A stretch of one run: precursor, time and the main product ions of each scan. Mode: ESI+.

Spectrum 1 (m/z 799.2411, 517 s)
peak|m/z|Abundance
1|799.2489|100
2|391.2854|17
3|392.2885|16
4|59.0637|9
5|149.0238|4
6|606.5501|4
7|184.0735|3
8|167.0338|3
9|279.1582|3
10|605.5652|3
11|370.3553|2
12|551.5187|2
13|369.3510|2
14|261.1537|2

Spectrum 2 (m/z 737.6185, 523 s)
peak|m/z|Abundance
1|737.6176|100
2|370.3552|14
3|369.3525|13
4|59.0628|6
5|384.3710|6
6|670.5628|5
7|383.3665|5
8|688.5665|3
9|102.1295|2
10|702.5707|2
11|702.5956|2
12|302.2214|1
13|319.2257|1
14|320.2307|1

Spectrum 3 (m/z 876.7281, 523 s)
peak|m/z|Abundance
1|876.7202|100
2|603.4577|16
3|549.4899|12
4|605.4789|11
5|577.4503|8
6|631.4940|6
7|859.6940|5
8|293.2100|4
9|369.3510|2
10|841.6757|2
11|523.4610|2
12|603.5380|2
13|577.5173|1
14|859.6618|1

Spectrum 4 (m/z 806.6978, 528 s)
peak|m/z|Abundance
1|806.6959|100
2|102.1290|15
3|505.3891|9
4|507.4055|6
5|533.4225|4
6|789.6636|3
7|479.3739|3
8|184.0735|3
9|369.3552|2
10|549.4882|2
11|804.1359|2
12|601.5205|2
13|605.5475|1
14|789.6387|1

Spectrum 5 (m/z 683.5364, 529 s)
peak|m/z|Abundance
1|683.5421|100
2|665.6651|50
3|369.3500|31
4|370.3554|9
5|315.1975|9
6|647.6494|7
7|666.4744|6
8|371.3587|5
9|367.3368|5
10|666.5906|4
11|409.3304|3
12|147.1158|3
13|161.1310|3
14|384.3222|3

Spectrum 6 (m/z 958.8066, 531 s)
peak|m/z|Abundance
1|923.7567|100
2|941.7261|72
3|369.3524|54
4|905.7558|45
5|613.4828|43
6|641.5131|22
7|799.6396|20
8|577.5146|19
9|605.5466|18
10|661.4785|18
11|773.6259|14
12|643.5261|12
13|601.5174|12
14|629.5479|11

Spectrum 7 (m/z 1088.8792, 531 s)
peak|m/z|Abundance
1|369.3514|100
2|698.6054|69
3|1088.8679|50
4|370.3542|21
5|697.5969|12
6|681.5717|9
7|680.5651|9
8|663.5741|9
9|371.3546|6
10|293.2120|5
11|696.5880|5
12|311.2209|5
13|312.2260|5
14|581.4869|4

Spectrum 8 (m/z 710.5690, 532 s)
peak|m/z|Abundance
1|710.5639|100
2|369.3529|47
3|383.3669|39
4|693.5715|7
5|165.0906|6
6|293.2124|6
7|311.2216|5
8|147.1167|3
9|692.5893|3
10|341.2166|3
11|370.3598|3
12|166.1002|2
13|675.5468|2
14|343.2250|2

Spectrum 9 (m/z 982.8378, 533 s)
peak|m/z|Abundance
1|947.7637|100
2|929.7626|92
3|605.5451|88
4|965.7414|50
5|88.1133|36
6|665.5111|35
7|603.5349|25
8|601.5186|24
9|663.4938|17
10|604.5363|13
11|637.4835|13
12|667.5247|12
13|630.6216|10
14|964.8015|8

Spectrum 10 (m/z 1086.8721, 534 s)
peak|m/z|Abundance
1|369.3513|100
2|1086.8628|62
3|696.5872|56
4|679.5651|29
5|311.2202|18
6|293.2117|15
7|391.2849|4
8|661.5684|2

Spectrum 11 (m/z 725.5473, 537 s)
peak|m/z|Abundance
1|725.5416|100
2|370.3550|33
3|369.3532|31
4|357.2055|6
5|690.5915|6
6|371.3608|3
7|708.5910|3
8|367.3322|3
9|672.5777|3
10|322.2446|2
11|135.1166|2
12|161.1315|2
13|372.3586|2
14|647.5715|2

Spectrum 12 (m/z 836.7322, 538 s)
peak|m/z|Abundance
1|836.7282|100
2|801.6931|96
3|523.4726|26
4|545.4559|25
5|573.4875|24
6|369.3520|12
7|783.6907|12
8|261.2211|10
9|577.5101|6
10|605.5552|5
11|317.2462|5
12|243.2119|4
13|535.4083|4
14|759.5792|4

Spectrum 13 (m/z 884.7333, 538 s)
peak|m/z|Abundance
1|867.7056|100
2|884.7264|91
3|573.4863|29
4|613.4806|28
5|587.4658|26
6|611.4658|18
7|589.4797|15
8|575.5010|14
9|849.6930|13
10|277.2169|11
11|523.4709|5
12|585.4489|5
13|549.4855|4
14|615.5025|2

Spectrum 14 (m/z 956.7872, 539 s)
peak|m/z|Abundance
1|956.7891|100
2|921.7490|24
3|577.5198|12
4|603.5318|12
5|665.5089|11
6|903.7390|9
7|639.4954|8
8|939.7598|4
9|575.5024|4
10|578.5179|4
11|369.3496|3
12|579.5309|3
13|641.5217|3
14|637.4871|2

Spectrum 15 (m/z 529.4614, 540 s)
peak|m/z|Abundance
1|529.4609|100
2|487.4596|17
3|235.1701|13
4|219.1744|12
5|395.1886|12
6|259.1693|9
7|203.1046|9
8|161.0941|8
9|119.0821|5
10|233.1993|5
11|221.1217|5
12|511.5046|4
13|527.5824|2
14|199.1129|2

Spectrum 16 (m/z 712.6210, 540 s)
peak|m/z|Abundance
1|383.3682|100
2|369.3494|27
3|384.3776|16
4|385.3720|8
5|659.5692|7
6|709.5696|6
7|695.5952|6
8|694.6526|6
9|677.5794|6
10|709.5363|5
11|327.2377|5
12|365.3180|5
13|293.2148|5
14|342.2183|5

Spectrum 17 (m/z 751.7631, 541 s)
peak|m/z|Abundance
1|710.3832|100
2|751.7602|61
3|398.3838|33
4|397.3832|26
5|370.3537|19
6|369.3522|18
7|88.1137|14
8|102.1281|13
9|709.3908|8
10|734.6202|8
11|716.6120|6
12|711.3865|5
13|301.2189|4
14|694.3439|4

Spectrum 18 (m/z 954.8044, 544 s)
peak|m/z|Abundance
1|577.5177|100
2|919.7383|35
3|937.7401|23
4|681.5068|17
5|655.4847|17
6|663.4978|14
7|603.5303|14
8|901.7278|13
9|637.4810|10
10|601.5181|9
11|575.5039|8
12|627.5330|6
13|657.5113|5
14|653.4725|5

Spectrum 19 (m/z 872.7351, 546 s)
peak|m/z|Abundance
1|855.7173|100
2|872.7300|91
3|613.4785|18
4|575.4659|14
5|561.4849|12
6|599.4760|5
7|573.4504|5
8|837.7034|5
9|615.5027|5
10|277.2168|4
11|577.5136|3
12|184.0733|3
13|598.4927|3
14|369.3489|2

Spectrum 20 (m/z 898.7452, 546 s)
peak|m/z|Abundance
1|898.7411|100
2|881.7383|62
3|863.7052|25
4|613.4820|9
5|601.4964|9
6|587.5023|8
7|563.5015|6
8|537.4881|5
9|561.4886|5
10|577.5169|4
11|184.0747|3
12|599.4641|3
13|277.2174|3
14|621.4850|2

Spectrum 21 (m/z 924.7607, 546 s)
peak|m/z|Abundance
1|924.7589|100
2|889.7265|51
3|575.5043|11
4|563.4993|11
5|907.7236|7
6|633.4858|6
7|609.4872|5
8|589.5176|5
9|587.4980|3
10|871.7163|3
11|621.4836|2
12|577.5169|2
13|297.2224|2
14|907.6807|2

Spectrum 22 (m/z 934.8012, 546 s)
peak|m/z|Abundance
1|934.7956|100
2|917.7222|58
3|899.7662|35
4|615.4981|21
5|589.4815|20
6|575.5023|18
7|617.5129|17
8|775.6435|16
9|605.5474|15
10|661.4827|13
11|637.4817|8
12|643.5278|7
13|277.2170|6
14|881.7546|6

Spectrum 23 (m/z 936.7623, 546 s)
peak|m/z|Abundance
1|575.5024|100
2|936.7579|85
3|901.7280|69
4|919.7338|11
5|645.4872|8
6|601.5152|8
7|621.4882|7
8|309.2214|5
9|599.5012|5
10|619.4702|2

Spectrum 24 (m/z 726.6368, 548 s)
peak|m/z|Abundance
1|397.3828|100
2|726.6293|78
3|369.3520|68
4|398.3845|13
5|399.3907|11
6|691.6057|9
7|88.1140|6
8|295.2254|6
9|673.5870|5
10|709.5989|5
11|645.5549|4
12|161.1327|4
13|370.3589|4
14|677.5523|3

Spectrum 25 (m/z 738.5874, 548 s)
peak|m/z|Abundance
1|369.3530|100
2|703.5444|71
3|59.0630|35
4|370.3564|26
5|371.3607|16
6|736.2413|10
7|703.5952|9
8|647.6353|9
9|721.5878|9
10|367.3300|9
11|401.3259|8
12|301.2189|8
13|303.2289|6
14|88.1153|5

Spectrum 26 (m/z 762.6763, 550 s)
peak|m/z|Abundance
1|184.0732|100
2|369.3495|47
3|74.0981|30
4|102.1287|19
5|577.5072|18
6|744.6572|13
7|576.5176|13
8|578.5091|10
9|680.6178|9
10|745.5471|7
11|185.0764|7
12|735.4788|6
13|576.4972|5
14|367.3315|5

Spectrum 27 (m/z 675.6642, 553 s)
peak|m/z|Abundance
1|640.6279|100
2|360.3522|25
3|675.6647|11
4|658.6375|3

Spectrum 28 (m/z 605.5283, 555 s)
peak|m/z|Abundance
1|605.5325|100
2|369.3521|42
3|587.4401|11
4|237.1862|10
5|303.2329|7
6|317.2460|5
7|569.4330|3
8|349.2385|3
9|329.2501|3
10|161.1357|2
11|243.2088|2
12|345.2765|2
13|175.1491|2
14|291.2340|2

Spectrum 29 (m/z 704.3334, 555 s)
peak|m/z|Abundance
1|369.3529|100
2|687.5704|34
3|319.2284|25
4|383.3330|6
5|370.3555|6
6|301.2192|5
7|287.2756|3
8|669.5576|2
9|161.1327|2
10|243.2114|2

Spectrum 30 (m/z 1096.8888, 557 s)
peak|m/z|Abundance
1|369.3524|100
2|671.5754|57
3|706.6130|43
4|1096.8882|32
5|391.2849|9
6|367.3365|8
7|303.2328|7
8|688.6007|3

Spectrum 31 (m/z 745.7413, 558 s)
peak|m/z|Abundance
1|745.7390|100
2|88.1136|73
3|641.6323|5
4|59.0631|4
5|384.3702|3
6|383.3683|2
7|361.3583|2
8|369.3570|2
9|687.5634|2

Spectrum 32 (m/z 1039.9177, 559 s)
peak|m/z|Abundance
1|1039.9119|100
2|369.3519|17
3|671.5755|5
4|370.3572|3
5|1004.7668|2
6|979.7688|2
7|350.3439|1
8|986.7690|1
9|1021.8361|1
10|879.7346|1
11|1021.7726|1
12|1022.7860|1
13|951.7510|1
14|1004.8291|1

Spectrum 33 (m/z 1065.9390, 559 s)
peak|m/z|Abundance
1|391.2844|100
2|640.6268|79
3|1065.9425|32
4|675.6657|30
5|149.0237|10
6|279.1597|6
7|401.1938|5
8|408.3115|5
9|360.3524|5
10|658.6402|5
11|167.0341|3
12|261.1488|3
13|1005.7524|2

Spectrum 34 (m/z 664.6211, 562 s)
peak|m/z|Abundance
1|369.3519|100
2|647.5739|18
3|370.3537|14
4|367.3362|7
5|295.2271|5
6|296.2302|3
7|161.1328|3
8|147.1165|2
9|277.2178|2

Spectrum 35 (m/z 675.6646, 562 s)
peak|m/z|Abundance
1|640.6281|100
2|360.3518|16
3|675.6636|10
4|658.6397|2

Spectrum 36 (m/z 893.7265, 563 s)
peak|m/z|Abundance
1|893.7208|100
2|858.7548|34
3|602.5208|11
4|576.5017|8
5|578.5214|7
6|575.4998|5
7|601.5190|5
8|577.5142|4
9|876.7744|3
10|840.7442|3
11|579.5239|2
12|580.5303|1
13|637.4821|1
14|604.5366|1

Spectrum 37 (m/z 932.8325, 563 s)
peak|m/z|Abundance
1|631.4913|100
2|633.5043|94
3|605.5464|67
4|897.7509|45
5|915.7640|36
6|577.5153|27
7|921.7469|20
8|659.5217|17
9|293.2114|17
10|579.5385|15
11|914.8215|14
12|88.1134|14
13|632.4972|12
14|615.4929|12

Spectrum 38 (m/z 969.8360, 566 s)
peak|m/z|Abundance
1|969.8309|100
2|184.0731|12
3|934.7870|9
4|685.5645|3
5|651.5284|1
6|652.5269|1
7|633.6357|1
8|951.8130|1
9|578.5186|1

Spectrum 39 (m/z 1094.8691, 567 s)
peak|m/z|Abundance
1|687.5719|100
2|369.3513|62
3|319.2276|47
4|1094.8715|39
5|704.5961|19
6|415.2124|5
7|432.2398|4
8|301.2190|4
9|1077.9146|2
10|969.7722|2
11|1077.8419|2

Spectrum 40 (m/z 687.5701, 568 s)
peak|m/z|Abundance
1|369.3517|100
2|687.5627|83
3|319.2268|24
4|301.2171|4
5|161.1328|3
6|147.1171|3
7|318.2100|2
8|243.2113|2

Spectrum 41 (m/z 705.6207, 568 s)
peak|m/z|Abundance
1|370.3552|100
2|688.5735|78
3|369.3518|74
4|319.2266|28
5|320.2307|23
6|301.2168|4
7|161.1321|3
8|147.1161|3
9|302.2189|2
10|189.1643|2
11|243.2114|2
12|175.1477|2

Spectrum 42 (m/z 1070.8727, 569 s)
peak|m/z|Abundance
1|663.5703|100
2|369.3515|62
3|295.2275|45
4|1070.8740|28
5|680.5963|13
6|277.2169|9

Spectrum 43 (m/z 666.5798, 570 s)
peak|m/z|Abundance
1|371.3588|100
2|666.5884|82
3|370.3529|78
4|369.3510|76
5|372.3617|47
6|649.5889|30
7|296.2299|23
8|297.2337|21
9|279.2288|16
10|295.2264|12
11|278.2191|11
12|277.2158|11
13|298.2372|10
14|384.3337|10

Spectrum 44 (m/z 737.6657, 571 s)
peak|m/z|Abundance
1|737.6573|100
2|399.3920|18
3|398.3875|13
4|702.6190|10
5|400.3950|7
6|74.0975|7
7|370.3549|5
8|397.3890|5
9|369.3518|4
10|720.5831|4
11|396.3707|1
12|135.1135|1
13|59.0639|1
14|700.6180|1

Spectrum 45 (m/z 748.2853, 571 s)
peak|m/z|Abundance
1|397.3843|100
2|397.4023|58
3|369.3428|37
4|86.0732|33
5|59.0661|30
6|317.2161|26
7|60.0693|11
8|88.1131|9
9|341.0874|9

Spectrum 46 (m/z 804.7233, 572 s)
peak|m/z|Abundance
1|804.7131|100
2|88.1132|21
3|184.0740|4
4|414.2709|4
5|413.2712|4
6|369.3513|3
7|500.6826|3
8|507.4380|2
9|795.5744|2
10|102.1290|2
11|505.4192|2
12|501.6960|2
13|612.8959|1
14|796.0669|1

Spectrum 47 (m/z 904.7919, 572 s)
peak|m/z|Abundance
1|869.7575|100
2|591.5330|18
3|887.7471|16
4|599.5032|16
5|587.4949|9
6|577.5179|7
7|617.5151|6
8|613.5089|5
9|261.2208|5
10|605.5075|4
11|851.7530|4
12|369.3513|4
13|616.4978|4
14|603.5192|3

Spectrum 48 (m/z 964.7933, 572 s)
peak|m/z|Abundance
1|964.7914|100
2|929.7573|34
3|947.7659|32
4|603.5325|31
5|665.5125|8
6|309.2213|3
7|645.4875|3
8|647.5037|3
9|649.5203|2
10|663.5042|2
11|604.5397|2
12|667.5300|2
13|643.5254|1
14|946.7584|1

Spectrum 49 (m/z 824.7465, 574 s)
peak|m/z|Abundance
1|520.5078|100
2|764.5591|50
3|264.2695|18
4|369.3514|16
5|502.4984|8
6|551.4934|7
7|184.0722|6
8|704.5476|6
9|551.4680|5
10|806.5734|5
11|537.4911|4
12|806.5435|4
13|518.8370|4
14|482.3059|3

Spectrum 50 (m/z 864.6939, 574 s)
peak|m/z|Abundance
1|591.4964|100
2|551.5019|40
3|847.7340|38
4|565.4806|17
5|577.5172|13
6|549.4873|10
7|563.4659|4
8|619.5280|4
9|593.5134|4
10|829.7260|3
11|279.2329|2
12|599.4984|2
13|519.4421|2
14|575.5031|2

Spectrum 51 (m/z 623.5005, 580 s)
peak|m/z|Abundance
1|623.5033|100
2|241.0879|52
3|199.0752|46
4|353.2086|42
5|297.1494|40
6|567.4416|35
7|255.1358|23
8|606.6144|17
9|511.3743|16
10|239.2390|11
11|511.3930|10
12|519.0333|7
13|369.3508|6
14|385.3504|6

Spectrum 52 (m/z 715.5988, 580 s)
peak|m/z|Abundance
1|715.5961|100
2|397.3814|39
3|319.2273|13
4|301.2168|5
5|347.2568|3
6|369.3584|3
7|370.3539|2
8|713.2836|2
9|161.1318|2
10|243.2099|1
11|147.1183|1
12|283.2121|1
13|315.3100|1
14|189.1668|1

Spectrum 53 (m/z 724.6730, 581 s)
peak|m/z|Abundance
1|689.6406|100
2|686.5609|27
3|369.3524|22
4|59.0628|13
5|425.4026|12
6|339.2911|11
7|397.3784|8
8|707.6492|6
9|371.3593|6
10|451.4142|6
11|367.3311|4
12|339.2604|4
13|370.3514|4
14|341.3093|4

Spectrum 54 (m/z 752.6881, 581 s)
peak|m/z|Abundance
1|752.6846|100
2|623.4984|27
3|88.1134|15
4|679.5680|10
5|567.4404|7
6|297.1496|7
7|353.2107|7
8|241.0871|6
9|453.3962|5
10|577.5196|5
11|511.3833|4
12|479.4107|3
13|735.6306|2
14|199.0769|2

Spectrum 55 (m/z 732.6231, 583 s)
peak|m/z|Abundance
1|397.3832|100
2|715.5992|73
3|319.2288|41
4|732.6176|40
5|369.3482|22
6|370.3539|15
7|371.3582|9
8|347.2604|6
9|301.2145|5
10|243.2109|5
11|395.3660|4
12|184.0753|4
13|88.1122|4
14|329.2415|3

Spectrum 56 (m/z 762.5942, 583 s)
peak|m/z|Abundance
1|762.6011|100
2|184.0739|16
3|369.3487|5
4|727.6957|3
5|370.3531|1
6|727.7376|1
7|685.5501|1
8|745.7761|1
9|74.0989|1
10|221.1423|1
11|355.1040|1
12|100.1136|1
13|745.7460|1
14|709.7087|1

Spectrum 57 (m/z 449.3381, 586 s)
peak|m/z|Abundance
1|449.3378|100
2|59.0624|84
3|256.9732|2

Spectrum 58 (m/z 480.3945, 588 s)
peak|m/z|Abundance
1|480.3966|100
2|88.1135|96
3|89.1162|45
4|463.3826|30
5|281.0491|8
6|371.1067|5
7|177.0893|3
8|223.0627|2

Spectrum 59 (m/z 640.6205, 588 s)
peak|m/z|Abundance
1|640.6263|100
2|367.3495|89
3|521.5305|61
4|353.3410|37
5|605.5308|22
6|369.3516|14
7|623.5840|13
8|381.3701|12
9|395.3830|10
10|384.3375|9
11|339.3316|5
12|598.3401|5
13|133.1034|3
14|125.1299|2

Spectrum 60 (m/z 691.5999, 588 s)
peak|m/z|Abundance
1|691.5982|100
2|397.3808|37
3|369.3523|37
4|295.2293|11
5|323.2561|9
6|370.3542|8
7|277.2173|5
8|371.3668|4
9|305.2472|4
10|161.1304|3
11|413.2689|3
12|689.4041|3
13|674.4924|3
14|243.2106|3

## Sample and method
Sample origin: Rattus norvegicus
Study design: Plasma metabolomics of high and low capacity running rats fed ad libitum or calorie restricted (40%) for one year. Animals were sampled fed or fasted. The aim is to link caloric restriction effects to intrinsic oxidative capacity.
Feeding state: Fed
Method: reversed phase LC-QTOF
Treatment: ad libitum feeding
Time: 52 weeks of diet
Material: plasma
Genotype: high capacity runner
Study: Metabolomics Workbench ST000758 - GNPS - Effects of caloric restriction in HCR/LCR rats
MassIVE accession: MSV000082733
